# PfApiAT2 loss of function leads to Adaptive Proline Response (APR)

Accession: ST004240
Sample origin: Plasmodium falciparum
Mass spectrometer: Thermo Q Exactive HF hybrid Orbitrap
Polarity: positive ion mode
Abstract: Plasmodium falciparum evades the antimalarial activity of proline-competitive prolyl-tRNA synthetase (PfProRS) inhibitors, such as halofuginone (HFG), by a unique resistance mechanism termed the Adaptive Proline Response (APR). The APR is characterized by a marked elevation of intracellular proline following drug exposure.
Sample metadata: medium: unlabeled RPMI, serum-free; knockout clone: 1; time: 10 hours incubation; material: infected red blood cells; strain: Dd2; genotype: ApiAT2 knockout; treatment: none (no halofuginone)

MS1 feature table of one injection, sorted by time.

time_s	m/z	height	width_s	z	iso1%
99	70.950	3.6e5	4	-	-
99	623.561	3.1e5	4	-	-
99	680.522	2.9e5	4	1	43
99	70.726	2.8e5	4	-	-
99	70.615	2.6e5	3	-	-
99	622.544	7.0e5	5	-	-
99	598.540	6.1e5	4	1	50
99	496.420	6.0e5	2	1	25
99	549.487	3.6e5	5	1	45
99	501.376	2.6e5	2	1	34
100	615.496	1.7e6	7	1	41
100	639.496	1.0e6	6	-	-
100	263.236	7.1e5	5	-	-
100	630.508	4.8e5	4	1	27
100	359.257	4.4e5	5	-	-
100	536.165	4.4e5	4	1	51
100	613.481	4.2e5	6	1	37
100	652.551	3.4e5	5	-	-
100	626.535	3.4e5	5	-	-
100	591.498	5.3e5	4	-	-
100	606.509	4.9e5	4	-	-
100	582.509	3.6e5	5	1	48
100	593.514	3.1e5	4	-	-
100	473.344	6.9e5	2	1	35
100	634.647	3.0e5	4	1	49
100	594.524	2.6e5	6	-	-
101	468.389	1.6e6	3	1	25
101	70.810	6.5e5	4	-	-
101	575.283	5.4e5	2	1	32
101	72.702	4.9e5	5	-	-
101	548.346	4.4e5	3	-	-
101	682.361	3.3e5	5	1	39
101	420.318	3.1e5	5	-	-
101	463.331	1.6e6	5	1	32
101	614.440	5.6e5	5	1	43
101	462.324	4.8e5	3	-	-
101	545.350	4.1e5	5	-	-
102	420.276	4.0e5	4	-	-
102	546.347	2.9e5	3	-	-
102	371.315	2.2e6	5	1	23
102	431.234	1.1e6	4	1	32
102	419.315	1.1e6	5	-	-
102	560.385	4.2e5	3	1	35
102	399.346	3.0e5	5	-	-
102	259.190	2.9e5	5	-	-
102	509.278	2.7e6	3	1	33
102	91.054	6.4e5	1	-	-
102	526.461	5.6e5	5	-	-
102	393.205	2.9e5	4	-	-
103	377.228	7.5e5	3	1	24
103	167.034	4.1e5	5	-	-
103	421.284	1.6e6	4	1	32
103	199.133	3.3e5	5	-	-
103	430.294	2.8e5	5	-	-
103	431.351	4.0e5	3	1	37
103	329.210	3.0e5	4	-	-
103	531.274	2.9e5	5	-	-
103	556.456	2.6e5	3	-	-
104	329.159	2.3e6	3	1	18
104	463.378	1.9e6	7	1	29
104	528.425	1.7e6	7	-	-
104	361.221	1.6e6	3	1	19
104	172.115	1.5e6	4	1	12
104	279.158	1.4e6	5	1	17
104	530.441	1.3e6	7	-	-
104	458.399	1.1e6	4	1	34
104	413.265	7.1e5	3	1	28
104	379.237	5.5e5	3	1	26
104	502.316	5.3e5	5	1	33
104	425.214	5.3e5	3	-	-
104	420.331	4.8e5	4	1	42
104	273.096	4.6e5	3	-	-
104	474.312	4.1e5	3	-	-
104	411.171	3.7e5	3	-	-
104	130.159	3.7e5	5	-	-
104	185.081	3.4e5	4	-	-
104	269.138	2.6e5	2	-	-
104	139.002	2.6e5	3	-	-
104	390.336	1.2e6	4	-	-
104	544.421	5.5e5	5	1	50
104	227.127	4.9e5	6	-	-
104	259.154	4.5e5	3	-	-
104	423.361	3.1e5	4	-	-
104	441.372	2.8e5	4	-	-
104	391.251	2.8e5	3	-	-
104	345.256	3.0e5	3	-	-
104	335.125	1.1e6	2	1	21
104	251.046	8.6e5	3	-	-
104	531.444	4.4e5	7	-	-
104	546.437	4.0e5	5	-	-
104	475.297	3.6e5	3	-	-
104	337.143	3.5e5	3	-	-
105	484.254	6.3e5	3	1	26
105	365.221	6.0e5	4	1	26
105	116.053	5.9e5	4	-	-
105	190.050	4.5e5	4	-	-
105	321.241	4.3e5	4	-	-
105	358.200	4.1e5	5	-	-
105	523.360	3.3e5	6	-	-
105	369.124	3.1e5	3	-	-
105	604.405	2.8e5	3	-	-
105	239.070	2.6e5	3	-	-
105	343.153	9.9e5	2	1	27
105	518.405	7.8e5	5	-	-
105	495.404	5.0e5	5	-	-
105	281.247	3.5e5	5	-	-
105	391.339	3.1e5	3	-	-
105	221.096	2.8e5	3	-	-
105	351.099	2.8e5	2	-	-
105	365.135	2.8e5	2	-	-
105	171.138	2.6e5	5	-	-
105	353.268	2.6e5	5	-	-
105	105.034	2.6e5	3	-	-
105	299.257	1.1e6	5	1	22
105	355.299	5.8e5	3	1	30
105	279.231	5.6e5	7	-	-
105	245.138	5.1e5	6	-	-
105	305.247	4.6e5	6	-	-
105	373.309	4.3e5	4	1	37
105	540.447	4.1e5	2	1	34
105	322.273	3.8e5	4	-	-
105	165.127	3.2e5	13	-	-
105	438.320	3.1e5	3	-	-
105	321.166	3.1e5	2	-	-
105	526.410	3.0e5	7	-	-
105	370.258	2.9e5	3	-	-
105	158.125	2.8e5	4	-	-
105	225.148	1.1e6	3	1	18
105	289.216	6.5e5	3	1	23
105	185.116	2.6e5	2	-	-
106	295.226	8.1e5	5	1	23
106	330.263	7.0e5	3	-	-
106	363.214	2.7e5	3	-	-
106	157.122	2.9e6	3	-	-
106	347.218	7.9e5	3	1	21
106	493.388	5.2e5	6	1	40
106	519.408	2.8e5	5	-	-
107	502.410	2.6e6	6	1	31
107	531.407	1.5e6	5	-	-
107	229.143	1.1e6	6	-	-
107	467.372	9.6e5	5	1	33
107	149.059	4.2e5	3	-	-
107	277.216	2.8e5	7	-	-
107	507.365	8.9e5	3	-	-
107	431.094	8.4e5	2	1	26
107	529.429	4.8e5	7	-	-
107	535.397	4.5e5	5	-	-
107	533.381	4.3e5	3	1	40
107	553.390	2.8e5	3	-	-
107	619.308	3.9e5	2	-	-
107	584.524	1.9e6	3	1	27
107	595.529	1.4e6	4	-	-
107	601.518	1.3e6	3	-	-
107	133.065	1.2e6	4	-	-
107	619.529	1.0e6	4	-	-
107	311.257	8.5e5	4	1	23
107	517.371	7.8e5	3	1	29
107	598.540	6.9e5	5	1	54
107	562.337	6.7e5	4	1	31
107	624.555	6.4e5	4	-	-
107	70.951	6.3e5	4	-	-
107	512.415	6.1e5	3	1	27
107	361.273	6.1e5	4	-	-
107	549.487	5.3e5	3	-	-
107	532.409	5.0e5	4	-	-
107	488.394	5.0e5	6	-	-
107	516.426	4.7e5	8	1	55
107	582.509	4.5e5	3	-	-
107	623.561	4.1e5	3	-	-
107	627.573	3.6e5	4	-	-
107	70.727	3.5e5	2	-	-
107	542.207	2.8e5	4	-	-
107	500.394	2.8e5	7	-	-
107	462.342	2.7e5	2	-	-
107	760.583	2.6e5	3	1	55
108	367.335	2.8e6	3	-	-
108	605.550	1.9e6	4	-	-
108	342.307	1.2e6	4	1	16
108	575.502	1.1e6	4	1	45
108	621.544	9.4e5	4	1	47
108	285.242	8.9e5	4	-	-
108	338.276	7.4e5	4	-	-
108	327.289	7.0e5	4	1	33
108	594.160	6.6e5	3	1	42
108	445.367	6.5e5	12	1	34
108	474.378	4.6e5	6	-	-
108	579.524	4.5e5	3	-	-
108	365.319	3.6e5	4	-	-
108	599.503	3.6e5	4	-	-
108	593.514	3.6e5	3	-	-
108	591.534	3.2e5	3	-	-
108	481.388	3.2e5	4	-	-
108	439.341	3.2e5	5	-	-
108	508.369	3.0e5	3	-	-
108	259.169	2.9e5	4	-	-
108	403.311	2.8e5	2	-	-
108	95.085	2.7e5	2	-	-
108	81.070	4.3e5	2	-	-
108	387.289	3.3e5	4	-	-
108	563.502	3.1e5	2	-	-
